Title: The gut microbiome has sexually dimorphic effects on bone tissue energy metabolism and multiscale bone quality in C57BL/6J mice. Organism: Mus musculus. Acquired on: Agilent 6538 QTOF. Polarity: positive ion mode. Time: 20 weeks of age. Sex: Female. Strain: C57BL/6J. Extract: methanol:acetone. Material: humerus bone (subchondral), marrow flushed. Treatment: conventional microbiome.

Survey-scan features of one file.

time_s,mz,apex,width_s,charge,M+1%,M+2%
64,720.515,1.4e5,5,1,42,-
64,616.459,5.3e4,5,-,-,-
65,312.236,1.3e5,12,-,-,-
65,453.164,8.5e4,14,-,-,-
65,644.488,4.8e4,7,-,-,-
67,102.127,4.0e5,14,1,8,-
67,764.539,6.0e4,8,-,-,-
68,736.510,1.2e6,8,1,40,10
68,708.476,1.0e6,5,1,43,11
68,713.437,9.8e5,11,1,40,-
68,729.410,1.4e5,10,1,38,-
68,518.389,2.2e4,5,-,-,-
70,660.478,3.6e4,10,-,-,-
70,553.308,2.0e4,8,-,-,-
71,688.513,5.0e4,10,-,-,-
72,512.412,2.5e4,10,-,-,-
72,377.227,2.1e4,18,-,-,-
74,243.117,2.4e4,5,-,-,-
75,752.509,4.3e5,18,1,40,10
75,774.437,2.1e4,5,-,-,-
76,604.438,1.7e6,11,1,35,8
76,780.536,9.2e5,11,1,41,11
76,650.639,2.0e4,5,-,-,-
78,556.437,4.2e4,10,-,-,-
78,668.583,2.0e4,15,-,-,-
78,706.469,1.5e4,8,-,-,-
79,356.256,8.8e4,15,1,19,-
79,732.542,4.9e4,11,1,44,-
79,670.599,3.4e4,19,1,46,-
79,672.618,1.9e4,14,-,-,-
80,648.459,2.6e6,10,1,36,8
80,192.155,4.2e5,22,1,11,-
80,174.143,2.0e5,22,-,-,-
80,600.460,5.2e4,10,-,-,-
80,156.135,3.4e4,20,-,-,-
80,627.387,3.2e4,12,-,-,-
80,474.252,3.2e4,11,-,-,-
80,138.101,2.8e4,7,-,-,-
80,444.272,2.5e4,15,-,-,-
80,400.250,2.3e4,12,-,-,-
80,116.106,2.2e4,14,-,-,-
80,175.150,2.2e4,20,-,-,-
80,794.522,1.9e4,8,-,-,-
82,267.056,6.0e4,15,-,-,-
82,706.497,2.0e4,8,-,-,-
83,824.562,5.2e5,11,1,44,13
83,393.219,9.4e4,15,1,22,-
83,265.076,4.4e4,14,-,-,-
83,342.205,2.0e4,10,-,-,-
83,439.192,1.6e4,12,-,-,-
85,692.488,1.8e6,12,1,39,9
85,438.194,8.2e4,16,-,-,-
85,321.123,3.8e4,16,-,-,-
85,192.020,3.1e4,15,-,-,-
85,720.515,2.1e4,8,-,-,-
85,342.244,1.8e4,11,-,-,-
86,669.410,7.6e5,10,1,35,8
86,685.386,1.0e5,10,1,37,-
86,275.107,3.7e4,16,-,-,-
86,817.457,3.1e4,37,-,-,-
86,533.101,3.1e4,18,-,-,-
86,269.072,2.0e4,11,-,-,-
86,370.241,1.5e4,7,-,-,-
87,319.132,5.2e4,20,-,-,-
87,333.182,3.4e4,14,-,-,-
87,776.568,2.4e4,14,-,-,-
87,531.128,2.2e4,8,-,-,-
87,275.141,2.1e4,7,-,-,-
87,488.298,1.9e4,12,-,-,-
89,289.036,9.3e4,29,-,-,-
89,287.059,3.7e4,12,-,-,-
89,204.118,2.7e4,11,-,-,-
89,418.076,2.6e4,16,-,-,-
89,319.169,2.2e4,12,-,-,-
89,750.525,1.4e4,8,-,-,-
90,363.155,3.1e4,37,-,-,-
91,174.010,5.4e4,22,-,-,-
91,555.085,2.7e4,16,-,-,-
91,440.060,2.1e4,14,-,-,-
91,739.523,1.8e4,15,-,-,-
91,628.336,1.6e4,16,-,-,-
91,347.164,1.4e4,11,-,-,-
93,713.437,9.8e5,11,1,39,9
93,708.485,5.2e5,12,1,43,11
93,729.410,9.8e4,14,1,39,15
93,868.586,9.1e4,22,1,50,16
94,195.117,1.7e4,20,-,-,-
94,414.266,1.1e4,10,-,-,-
94,215.139,1.1e4,26,-,-,-
95,160.132,2.6e4,18,-,-,-
95,660.478,2.2e4,12,-,-,-
97,840.558,7.1e4,37,1,49,-
97,861.487,2.0e4,18,-,-,-
97,465.222,1.1e4,12,-,-,-
98,391.188,1.7e4,15,-,-,-
100,243.117,1.4e4,23,-,-,-
100,291.050,1.3e4,16,-,-,-
101,173.076,3.6e4,22,-,-,-
102,757.458,9.3e5,14,1,41,11
102,752.509,4.0e5,15,1,44,12
102,773.440,6.0e4,19,1,44,20
102,771.478,1.1e4,11,-,-,-
104,709.467,4.1e4,8,1,40,-
105,104.104,3.3e5,25,1,6,-
105,704.511,2.3e4,15,1,43,-
109,217.103,1.1e6,26,1,9,1
109,435.215,1.6e4,18,-,-,-
110,748.536,1.5e4,31,1,44,-
110,509.252,1.2e4,19,-,-,-
112,884.587,3.1e4,20,1,49,-
113,796.533,2.0e5,20,1,52,16
113,560.497,1.2e4,8,-,-,-
113,815.500,1.2e4,15,-,-,-
115,801.487,7.7e5,14,1,44,12
116,753.492,5.2e4,10,1,44,-
116,203.011,4.7e4,34,-,-,-
116,912.618,2.2e4,20,1,59,-
116,175.021,1.7e4,12,-,-,-
117,197.001,2.0e5,20,1,7,-
117,123.054,1.8e5,11,1,9,-
117,239.142,6.5e4,15,-,-,-
117,284.203,6.2e4,12,1,14,-
117,329.043,1.7e4,22,-,-,-
117,834.669,1.4e4,26,-,-,-
117,832.651,1.2e4,8,-,-,-
119,429.163,1.8e4,16,-,-,-
120,218.982,6.0e4,20,-,-,-
120,407.182,3.6e4,22,-,-,-
120,479.241,1.6e4,15,-,-,-
120,553.275,1.1e4,18,-,-,-
121,841.554,4.4e4,31,1,38,-
121,261.352,1.6e4,16,-,-,-
121,414.981,1.1e4,8,-,-,-
123,859.529,1.5e4,12,-,-,-
124,845.516,6.0e5,11,1,47,13
124,434.250,8.0e4,8,2,43,-
124,475.799,1.2e4,15,-,-,-
125,261.128,3.2e6,18,1,10,2
125,153.039,8.9e4,16,-,-,-
125,110.031,3.4e4,18,-,-,-
127,797.515,5.7e4,11,1,47,-
127,136.013,1.7e4,18,-,-,-
128,283.172,1.7e4,16,-,-,-
128,371.943,1.0e4,19,-,-,-
129,328.230,3.7e4,16,-,-,-
131,123.135,1.5e4,22,-,-,-
132,473.193,2.5e4,20,-,-,-
132,451.212,2.4e4,25,-,-,-
132,277.124,1.0e4,11,-,-,-
134,203.051,5.1e4,14,-,-,-
134,104.990,1.8e4,29,-,-,-
134,903.555,1.3e4,11,-,-,-
134,192.941,1.1e4,16,-,-,-
135,889.538,3.3e5,12,1,48,14
135,456.264,1.6e5,16,2,48,-
136,214.136,1.5e5,25,1,12,-
136,233.061,2.1e4,15,-,-,-
138,305.154,1.8e6,16,1,13,2
138,841.536,4.9e4,12,1,45,-
138,432.267,2.5e4,25,2,52,-
138,438.194,1.1e4,23,-,-,-
140,517.218,2.1e4,19,-,-,-
142,977.594,4.5e4,26,1,56,18
143,107.965,8.7e4,23,-,-,-
144,550.620,3.2e4,34,1,44,-
144,495.231,1.9e4,22,-,-,-
144,485.282,1.5e4,11,-,-,-
144,260.925,1.2e4,18,-,-,-
146,933.562,1.4e5,27,1,51,16
146,120.101,1.0e5,35,1,7,-
146,102.088,9.6e4,38,-,-,-
146,243.936,4.6e4,26,-,-,-
146,929.592,2.0e4,26,1,53,-
147,478.275,2.0e5,12,2,53,-
149,350.184,3.2e5,15,-,-,-
149,885.569,3.2e4,26,1,50,-
149,349.416,1.3e4,8,-,-,-
149,349.462,1.2e4,12,-,-,-
150,349.176,2.3e6,15,-,-,-
150,454.276,6.5e4,11,2,55,-
150,351.180,5.4e4,14,1,13,-
150,372.252,4.5e4,15,-,-,-
150,305.081,3.1e4,18,-,-,-
150,327.197,2.5e4,15,-,-,-
150,349.390,1.4e4,11,-,-,-
150,344.222,1.3e4,14,-,-,-
150,349.442,1.2e4,12,-,-,-
150,561.239,1.1e4,12,-,-,-
151,123.088,5.7e5,78,-,-,-
151,365.153,1.8e4,11,-,-,-
151,135.001,1.6e4,65,-,-,-
153,327.065,1.9e4,19,-,-,-
155,226.948,6.6e4,23,-,-,-
155,539.262,1.4e4,25,-,-,-
155,1021.617,1.1e4,25,-,-,-
157,522.801,5.9e4,25,2,34,-
157,234.976,4.9e4,18,-,-,-
157,416.278,4.6e4,12,-,-,-
157,212.997,3.2e4,18,-,-,-
157,507.300,2.7e4,12,2,47,-
157,158.959,2.1e4,22,-,-,-
158,500.290,2.2e5,12,2,50,-
158,302.965,1.5e4,16,-,-,-
158,332.325,1.1e4,16,-,-,-
159,497.812,2.7e4,11,-,-,-
159,508.280,1.5e4,7,-,-,-
159,304.292,1.4e4,11,-,-,-
161,498.301,8.7e4,20,2,55,-
162,393.206,3.0e6,14,1,16,3
162,476.292,9.1e4,22,2,54,-
162,388.249,5.5e4,15,1,22,-
162,368.417,4.0e4,20,-,-,-
162,371.219,3.0e4,15,-,-,-
162,369.425,1.2e4,16,-,-,-
164,409.178,1.6e5,12,1,17,10
164,338.964,1.3e4,10,-,-,-
165,202.987,9.5e4,15,-,-,-
165,407.014,1.1e4,11,-,-,-
166,316.980,3.0e4,14,-,-,-
166,583.285,1.4e4,20,-,-,-
168,181.007,1.9e5,20,1,8,-
168,313.048,2.9e4,22,-,-,-
168,110.031,2.3e4,25,-,-,-
168,119.032,2.1e4,22,-,-,-
169,138.044,2.6e4,18,-,-,-
169,529.310,2.3e4,27,2,62,-
169,523.310,2.0e4,11,-,-,-
170,437.227,2.6e6,15,1,19,-
170,137.045,3.6e5,23,-,-,-
170,522.300,1.0e5,25,-,-,-
170,505.219,1.9e4,14,-,-,-
170,459.211,1.6e4,12,-,-,-
170,440.235,1.3e4,12,-,-,-
170,140.103,1.1e4,12,-,-,-
172,291.068,3.4e4,22,-,-,-
172,437.627,1.3e4,10,-,-,-
173,530.287,3.0e4,10,2,59,-
173,519.823,2.1e4,18,-,-,-
174,196.982,1.8e4,12,-,-,-
174,438.355,1.5e4,12,-,-,-
176,453.201,7.8e5,10,1,19,10
176,432.274,2.2e5,10,1,19,4
176,439.236,9.5e4,15,-,-,-
176,159.025,7.7e4,20,-,-,-
176,415.250,4.7e4,10,1,24,-
176,137.106,2.9e4,90,-,-,-
176,506.290,2.8e4,10,2,52,-
176,460.307,2.7e4,15,-,-,-
176,437.445,2.3e4,12,-,-,-
176,495.827,1.9e4,10,-,-,-
176,100.109,1.5e4,48,-,-,-
177,138.101,1.2e5,56,1,10,-
179,124.086,1.0e6,34,1,8,-
179,168.951,2.1e4,8,-,-,-
179,343.126,1.8e4,12,-,-,-
179,517.835,1.5e4,19,2,65,-
179,453.164,1.5e4,25,-,-,-
179,385.171,1.4e4,12,-,-,-
180,357.143,3.4e4,14,-,-,-
180,166.133,1.1e4,19,-,-,-
181,371.159,5.1e4,15,-,-,-
181,152.115,1.5e4,60,-,-,-
181,439.141,1.3e4,18,-,-,-
184,551.322,1.8e4,30,2,63,-
184,541.841,1.1e4,26,-,-,-
185,476.299,1.1e5,14,1,23,-
185,552.302,2.2e4,26,2,50,-
187,244.072,8.7e4,19,1,12,-
187,544.313,6.1e4,30,2,67,-
187,166.070,1.3e4,16,-,-,-
187,336.064,1.1e4,18,-,-,-
187,400.334,1.0e4,27,-,-,-
188,320.090,3.8e4,16,-,-,-
188,205.063,3.5e4,20,-,-,-
189,481.253,2.8e6,14,1,20,4
189,497.230,4.9e5,14,1,23,11
189,520.315,8.7e4,22,2,60,-
189,549.241,5.4e4,12,1,25,-
189,504.328,2.7e4,12,1,33,-
189,528.302,2.5e4,22,2,58,-
189,481.482,2.4e4,12,-,-,-
189,521.323,1.5e4,23,-,-,-
189,459.270,1.4e4,12,-,-,-
189,481.719,1.3e4,10,-,-,-
191,503.235,1.7e4,12,-,-,-
191,539.852,1.1e4,14,2,59,-
191,282.277,1.0e4,23,-,-,-
192,234.976,2.9e4,23,-,-,-
192,550.318,2.4e4,16,-,-,-
192,227.048,1.4e4,20,-,-,-
192,152.055,1.3e4,22,-,-,-
194,130.155,1.8e4,41,-,-,-
195,598.391,1.1e4,8,-,-,-
196,573.332,1.7e4,23,2,72,-
196,156.100,1.5e4,14,-,-,-
196,315.156,1.1e4,27,-,-,-
198,573.340,1.6e4,12,2,76,-
198,595.349,1.1e4,11,2,63,-
198,226.152,1.1e4,19,-,-,-
199,574.315,1.4e4,19,2,56,-
200,103.952,2.6e5,14,-,-,-
200,105.951,1.2e5,14,-,-,-
200,520.323,5.6e4,8,1,27,-
200,566.325,3.7e4,23,2,64,-
200,158.959,1.9e4,19,-,-,-
202,541.259,3.3e5,8,1,22,12
202,593.272,7.2e4,10,1,27,-
202,226.948,6.7e4,19,-,-,-
202,550.816,1.4e4,16,-,-,-
202,212.140,1.4e4,78,-,-,-
202,588.343,1.3e4,10,2,72,-
202,131.959,1.0e4,11,-,-,-
203,525.285,2.0e6,11,-,-,-
203,526.282,4.7e5,11,1,21,-
203,542.327,9.9e4,18,2,45,-
203,548.353,3.1e4,8,-,-,-
204,216.918,3.8e4,7,-,-,-
204,564.341,3.6e4,7,2,59,-
204,134.093,2.0e4,15,-,-,-
206,102.127,9.4e4,12,-,-,-
206,150.123,2.3e4,16,-,-,-
206,162.123,1.1e4,19,-,-,-
207,256.818,2.7e4,8,-,-,-
207,254.821,2.1e4,7,-,-,-
207,206.890,1.9e4,8,-,-,-
207,208.886,1.3e4,7,-,-,-
207,264.850,1.1e4,7,-,-,-
207,258.812,1.1e4,7,-,-,-
208,214.136,3.3e5,10,1,12,-
211,136.110,5.7e4,14,-,-,-
211,284.179,1.6e4,8,-,-,-
211,156.135,1.4e4,11,-,-,-
211,148.110,1.3e4,23,-,-,-
213,192.155,1.7e5,11,1,11,-
213,174.143,9.2e4,11,-,-,-
213,108.077,2.4e4,15,-,-,-
213,118.120,2.1e4,11,-,-,-
213,134.113,1.2e4,11,-,-,-
214,120.101,8.2e5,7,1,6,31
215,102.088,9.7e5,7,1,5,-
215,160.132,8.8e4,7,1,12,-
215,101.058,2.0e4,5,-,-,-
218,112.895,2.0e5,18,-,-,-
218,114.891,9.0e4,22,-,-,-
218,116.887,1.1e4,16,-,-,-
218,365.100,1.1e4,12,-,-,-
221,585.285,2.4e5,7,1,27,12
221,569.309,1.8e5,12,1,28,6
223,204.118,1.4e4,18,-,-,-
228,104.104,1.2e7,33,1,5,-
228,105.154,3.1e4,23,-,-,-
228,104.513,2.1e4,12,-,-,-
228,243.182,1.6e4,12,-,-,-
230,112.046,1.5e5,41,1,6,-
232,282.043,8.3e4,20,1,11,10
232,266.068,8.2e4,42,1,12,-
232,594.340,1.9e4,8,2,54,-
232,586.354,1.2e4,11,-,-,-
232,134.028,1.1e4,40,-,-,-
233,318.157,1.3e4,8,-,-,-
234,629.305,4.2e5,10,1,28,13
234,613.337,2.5e5,10,1,30,7
234,162.109,6.1e4,23,1,8,-
234,200.064,1.6e4,15,-,-,-
236,681.323,1.0e4,10,-,-,-
238,232.891,1.1e4,12,-,-,-
241,616.355,2.1e4,12,2,57,-
241,618.343,1.3e4,10,2,59,-
241,608.369,1.1e4,11,2,74,-
244,187.955,1.5e4,30,-,-,-
244,203.929,1.0e4,37,-,-,-
245,185.958,1.2e5,31,-,-,-
245,316.980,5.3e4,26,-,-,-
245,170.028,3.1e4,12,-,-,-
245,348.923,3.0e4,25,-,-,-
245,154.056,2.8e4,11,-,-,-
245,163.975,2.0e4,8,-,-,-
245,334.949,1.1e4,11,-,-,-
247,132.075,2.1e5,10,1,6,-
247,148.000,1.6e5,10,-,-,-
247,126.019,7.4e4,10,-,-,-
247,332.953,6.7e4,12,-,-,-
247,479.950,5.0e4,10,-,-,-
247,463.970,3.8e4,10,-,-,-
247,626.942,2.9e4,8,-,-,-
247,495.920,2.5e4,10,-,-,-
247,420.012,2.0e4,8,-,-,-
247,610.971,1.9e4,8,-,-,-
247,294.997,1.9e4,8,-,-,-
247,642.918,1.8e4,8,-,-,-
247,441.988,1.8e4,8,-,-,-
247,773.934,1.7e4,7,-,-,-
247,457.967,1.4e4,8,-,-,-
247,398.027,1.3e4,7,-,-,-
247,523.040,1.3e4,7,-,-,-
247,789.911,1.3e4,8,-,-,-
247,920.929,1.1e4,7,-,-,-
247,435.984,1.1e4,7,-,-,-
247,757.966,1.0e4,5,-,-,-
248,169.983,2.2e5,29,1,4,5
